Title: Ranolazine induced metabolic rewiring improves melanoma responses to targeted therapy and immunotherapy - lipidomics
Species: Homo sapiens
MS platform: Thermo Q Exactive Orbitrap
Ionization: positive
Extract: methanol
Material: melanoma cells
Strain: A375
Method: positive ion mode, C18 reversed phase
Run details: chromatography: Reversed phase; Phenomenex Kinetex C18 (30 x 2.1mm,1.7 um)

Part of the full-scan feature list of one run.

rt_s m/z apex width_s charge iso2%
13 132.1020 2.7e5 11 - -
13 264.0138 2.5e5 12 - -
15 249.0610 3.1e5 8 - -
15 302.1443 2.8e5 25 - -
15 287.9927 2.4e5 10 - -
15 343.9541 2.3e5 7 - -
17 358.8215 3.0e5 8 - -
17 528.8536 3.0e5 5 - -
17 470.8950 2.9e5 6 - -
17 656.8855 2.8e5 6 - -
17 168.9637 2.7e5 10 - -
17 288.8600 2.2e5 11 - -
18 470.8767 2.9e5 5 - -
18 136.9402 2.4e5 6 - -
19 262.8418 2.7e5 6 - -
19 347.9963 2.7e5 7 - -
19 127.0391 2.5e5 7 - -
21 382.8650 3.0e5 10 - -
21 195.0804 3.0e5 5 - -
21 564.1967 2.7e5 7 - -
21 734.3172 2.5e5 5 - -
21 443.0523 2.1e5 5 - -
21 273.1672 1.9e5 19 - -
21 353.2660 1.4e5 9 - -
22 326.0143 2.9e5 10 - -
22 148.0604 2.3e5 12 - -
22 282.2037 1.9e5 6 - -
22 444.2380 1.4e5 10 - -
23 460.2703 1.6e5 7 - -
23 529.9849 1.3e5 11 - -
23 261.1098 1.1e5 15 - -
23 250.1777 8.1e4 6 - -
24 354.2854 2.8e5 54 - -
24 130.0500 1.2e5 6 - -
24 428.0368 7.1e4 27 - -
24 559.0332 6.8e4 9 - -
24 237.1104 5.8e4 13 - -
25 508.0039 1.4e5 35 - -
25 228.1959 8.0e4 6 - -
25 322.9930 6.5e4 15 - -
